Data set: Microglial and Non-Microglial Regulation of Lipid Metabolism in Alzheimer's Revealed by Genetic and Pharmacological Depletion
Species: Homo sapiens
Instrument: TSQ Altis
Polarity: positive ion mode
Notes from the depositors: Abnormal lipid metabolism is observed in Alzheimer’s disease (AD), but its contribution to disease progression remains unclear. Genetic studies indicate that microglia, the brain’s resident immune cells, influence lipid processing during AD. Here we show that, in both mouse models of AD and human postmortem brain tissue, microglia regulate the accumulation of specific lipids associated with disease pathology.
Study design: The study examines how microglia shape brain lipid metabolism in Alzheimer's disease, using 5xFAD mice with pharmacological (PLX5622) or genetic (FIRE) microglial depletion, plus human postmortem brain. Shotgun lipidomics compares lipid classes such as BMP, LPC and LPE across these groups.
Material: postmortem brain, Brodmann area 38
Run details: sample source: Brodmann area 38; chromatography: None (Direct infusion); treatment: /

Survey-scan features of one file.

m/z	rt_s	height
586.2	8	4.4e5
962.8	9	5.8e5
898.8	10	3.3e5
936.7	10	3.0e5
600.8	11	3.1e5
650.1	11	2.9e5
630.7	12	3.0e5
959.3	12	2.9e5
677.4	13	3.7e5
703.0	13	3.1e5
824.1	14	3.6e5
666.9	17	3.4e5
967.8	18	2.9e5
914.0	19	3.8e5
647.2	19	3.3e5
828.4	19	3.2e5
666.6	20	4.0e5
726.8	21	3.6e5
652.1	21	3.3e5
993.5	21	2.9e5
830.3	22	3.4e5
574.9	22	3.2e5
873.7	24	3.9e5
613.6	24	3.6e5
771.1	24	3.4e5
620.8	24	3.3e5
972.3	24	3.0e5
634.3	25	3.5e5
664.4	26	3.3e5
674.8	26	3.0e5
751.6	27	4.7e5
823.1	27	2.8e5
823.9	28	3.4e5
709.9	28	3.4e5
644.6	28	3.2e5
562.5	28	3.0e5
913.3	28	2.9e5
839.3	28	2.8e5
672.2	29	2.9e5
929.9	30	1.6e6
545.4	30	5.3e5
853.0	30	2.9e5
576.3	31	2.9e5
851.3	32	2.9e5
653.2	34	3.3e5
603.2	34	3.3e5
925.1	34	2.9e5
677.0	34	2.9e5
708.8	35	4.4e5
879.9	35	3.1e5
720.1	35	3.1e5
829.2	35	3.0e5
730.1	36	3.9e5
671.8	36	2.9e5
581.1	37	4.4e5
647.8	37	4.2e5
621.1	37	3.4e5
730.7	38	4.2e5
542.6	38	4.0e5
807.4	38	3.9e5
859.2	38	3.6e5
718.9	38	3.3e5
657.3	38	3.3e5
687.8	38	3.2e5
543.3	38	3.2e5
670.7	38	3.0e5
866.6	39	4.0e5
544.1	39	3.6e5
634.5	39	2.9e5
746.5	40	5.2e5
569.4	41	3.2e5
745.0	41	3.1e5
955.7	41	3.0e5
954.6	41	2.8e5
806.2	42	3.2e5
855.2	42	3.1e5
916.0	42	3.1e5
925.3	42	2.9e5
691.1	43	3.4e5
658.5	43	3.2e5
877.1	43	3.0e5
674.1	44	3.7e5
714.1	44	3.5e5
728.4	44	3.3e5
598.4	44	3.3e5
660.7	44	3.1e5
971.8	44	3.1e5
612.4	44	2.9e5
636.0	45	3.9e5
648.8	45	3.2e5
677.8	45	3.2e5
943.6	45	3.1e5
536.2	45	3.1e5
662.5	45	3.0e5
910.6	45	2.9e5
651.5	46	7.2e5
625.7	46	4.7e5
633.5	46	3.7e5
928.3	46	3.1e5
639.7	46	2.9e5
